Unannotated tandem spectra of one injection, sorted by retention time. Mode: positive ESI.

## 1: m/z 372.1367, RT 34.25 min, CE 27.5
m_z: [66.0190, 66.0210, 90.9774, 97.0077, 98.9848, 164.9212, 173.8801, 174.9927, 312.0728, 327.0784]
RelativeIntensity: [100, 56, 19, 49, 36, 21, 15, 32, 15, 33]

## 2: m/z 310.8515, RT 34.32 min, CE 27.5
m_z: [63.9253, 89.0062, 97.0066, 98.0264, 106.9510, 164.9209, 272.2794]
RelativeIntensity: [3, 3, 6, 3, 3, 100, 3]

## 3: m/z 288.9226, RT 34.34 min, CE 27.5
m_z: [65.8863, 90.9773, 97.0085, 220.9349]
RelativeIntensity: [11, 100, 2, 17]

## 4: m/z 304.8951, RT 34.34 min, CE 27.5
m_z: [71.8912, 90.9773, 97.0075, 104.0606, 106.9509, 143.0681, 163.0829, 164.9209, 294.2242, 299.8826]
RelativeIntensity: [4, 100, 14, 4, 4, 4, 4, 8, 5, 4]

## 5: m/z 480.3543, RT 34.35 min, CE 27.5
m_z: [63.9729, 65.9871, 65.9890, 97.0062, 110.9021, 156.9682, 164.9210, 282.1771, 294.8806, 438.9551]
RelativeIntensity: [11, 29, 100, 36, 11, 11, 14, 12, 14, 10]

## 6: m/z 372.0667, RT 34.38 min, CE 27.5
m_z: [66.0019, 66.0038, 90.9774, 97.0058, 97.0090, 98.9849, 105.9562, 174.9924, 251.0011, 327.0789]
RelativeIntensity: [100, 18, 14, 22, 17, 22, 10, 13, 11, 22]

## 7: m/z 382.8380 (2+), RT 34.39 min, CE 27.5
m_z: [66.4121, 66.4146, 66.4162, 97.0069, 106.2437, 142.9390, 164.9210, 262.8895, 284.8703, 669.6445]
RelativeIntensity: [4, 20, 7, 8, 3, 5, 100, 3, 31, 3]

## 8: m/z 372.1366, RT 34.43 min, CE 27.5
m_z: [66.0179, 66.0194, 90.9773, 97.0060, 97.0091, 98.9848, 164.9207, 174.9928, 217.7818, 327.0787]
RelativeIntensity: [19, 100, 22, 18, 13, 21, 11, 18, 8, 23]

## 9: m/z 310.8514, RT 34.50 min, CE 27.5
m_z: [54.1294, 65.7204, 65.7223, 72.1614, 95.0859, 97.0076, 98.6089, 164.9209, 207.3510, 249.6908]
RelativeIntensity: [3, 34, 15, 3, 3, 17, 3, 100, 3, 3]

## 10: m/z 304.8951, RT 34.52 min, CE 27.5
m_z: [82.0217, 90.9773, 97.0063, 164.9211, 177.1233, 211.9021, 216.0229, 221.2780, 236.9074, 266.2283]
RelativeIntensity: [4, 100, 13, 5, 3, 4, 3, 3, 4, 4]

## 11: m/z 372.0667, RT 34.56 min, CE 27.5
m_z: [90.9774, 97.0056, 97.0087, 98.9849, 159.0418, 164.9211, 174.9925, 235.0503, 251.0006, 327.0783]
RelativeIntensity: [40, 46, 45, 77, 33, 47, 92, 32, 38, 100]

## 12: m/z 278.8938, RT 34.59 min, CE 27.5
m_z: [57.0708, 66.0529, 80.9486, 90.9773, 97.0075, 149.0236, 164.9208, 167.0342, 191.0704, 209.0814]
RelativeIntensity: [18, 18, 48, 5, 5, 100, 22, 6, 12, 16]

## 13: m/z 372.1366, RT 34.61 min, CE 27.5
m_z: [65.9690, 90.9773, 97.0063, 98.9847, 112.0112, 117.9288, 164.9209, 174.9932, 327.0785]
RelativeIntensity: [24, 50, 100, 73, 24, 28, 31, 61, 92]

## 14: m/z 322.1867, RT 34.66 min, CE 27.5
m_z: [57.0708, 75.0260, 83.9011, 97.0070, 107.0792, 180.8948, 187.0966, 251.0486, 251.9568]
RelativeIntensity: [53, 45, 63, 100, 48, 99, 91, 50, 46]

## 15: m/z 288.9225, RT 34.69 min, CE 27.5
m_z: [90.9773, 220.9350]
RelativeIntensity: [100, 17]

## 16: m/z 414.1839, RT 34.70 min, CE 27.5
m_z: [63.0180, 82.0659, 90.9773, 97.0068, 116.8464, 164.9208, 195.9937, 306.1689, 327.0786, 402.2597]
RelativeIntensity: [23, 30, 55, 70, 24, 55, 23, 23, 100, 24]

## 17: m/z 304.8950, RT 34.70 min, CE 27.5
m_z: [52.0449, 87.1200, 90.9773, 97.0067, 164.9211, 209.8136]
RelativeIntensity: [3, 3, 100, 14, 5, 3]

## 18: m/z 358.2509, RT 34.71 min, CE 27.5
m_z: [90.9773, 91.0549, 97.0055, 97.0082, 149.0237, 164.9209, 209.0815, 215.0829, 222.8796, 244.0794]
RelativeIntensity: [27, 100, 19, 26, 58, 86, 17, 19, 44, 14]

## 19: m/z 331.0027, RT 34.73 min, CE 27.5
m_z: [66.0060, 66.0080, 80.9486, 97.0059, 97.0091, 98.9847, 159.0420, 174.9924, 204.9130, 302.8688]
RelativeIntensity: [17, 64, 14, 17, 10, 100, 20, 11, 11, 10]

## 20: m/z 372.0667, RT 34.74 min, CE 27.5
m_z: [76.1021, 90.9774, 97.0081, 98.9849, 174.9926, 246.1771, 251.0007, 327.0787, 341.6893]
RelativeIntensity: [31, 35, 97, 100, 89, 34, 55, 91, 29]

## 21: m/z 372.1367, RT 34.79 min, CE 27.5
m_z: [90.9773, 97.0059, 98.9849, 164.1824, 174.9925, 194.0390, 202.1537, 250.1497, 258.9408, 327.0790]
RelativeIntensity: [69, 100, 92, 34, 71, 31, 33, 32, 32, 78]

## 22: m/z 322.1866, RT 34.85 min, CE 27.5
m_z: [65.9118, 97.0051, 97.0080, 129.9839, 157.0497, 164.9211, 166.9853, 180.8950, 185.0044, 187.0971]
RelativeIntensity: [100, 10, 36, 7, 8, 9, 7, 11, 7, 14]

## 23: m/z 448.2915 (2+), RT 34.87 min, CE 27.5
m_z: [66.4217, 66.4236, 97.0079, 158.9645, 164.9207, 294.8789, 306.8522, 322.8267, 722.5282, 863.6201]
RelativeIntensity: [34, 9, 15, 10, 32, 12, 100, 8, 6, 6]

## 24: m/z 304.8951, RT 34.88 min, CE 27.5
m_z: [61.9138, 87.1065, 90.9773, 97.0066, 164.9210, 226.1515]
RelativeIntensity: [3, 3, 100, 12, 6, 3]

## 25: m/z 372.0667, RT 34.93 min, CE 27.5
m_z: [97.0068, 98.9848, 107.9741, 122.0301, 164.9214, 174.9926, 232.9926, 302.1205, 327.0775, 336.0164]
RelativeIntensity: [100, 89, 39, 42, 40, 94, 41, 39, 89, 40]

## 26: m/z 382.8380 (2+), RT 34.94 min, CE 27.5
m_z: [65.8453, 90.9773, 97.0071, 142.9389, 143.4212, 164.9209, 262.8889, 284.8701, 327.1430, 593.6422]
RelativeIntensity: [41, 5, 15, 5, 3, 100, 6, 25, 4, 3]

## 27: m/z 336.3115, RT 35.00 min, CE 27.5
m_z: [73.0294, 80.9486, 97.0064, 97.0092, 164.9208, 173.8920, 214.8688, 248.2303, 250.7888, 265.8249]
RelativeIntensity: [31, 66, 100, 57, 89, 32, 39, 36, 35, 36]

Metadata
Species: Homo sapiens
Acquired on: Thermo Q Exactive Orbitrap
Preparation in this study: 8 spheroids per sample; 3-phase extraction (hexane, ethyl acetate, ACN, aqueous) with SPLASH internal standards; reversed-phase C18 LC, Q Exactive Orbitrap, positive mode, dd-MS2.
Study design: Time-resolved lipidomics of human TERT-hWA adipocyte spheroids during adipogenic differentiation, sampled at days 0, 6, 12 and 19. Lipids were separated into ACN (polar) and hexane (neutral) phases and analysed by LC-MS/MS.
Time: day 0
Treatment: adipogenic differentiation cocktail
Strain: TERT-hWA
Material: Adipocyte spheroids
Extract: hexane phase
Method: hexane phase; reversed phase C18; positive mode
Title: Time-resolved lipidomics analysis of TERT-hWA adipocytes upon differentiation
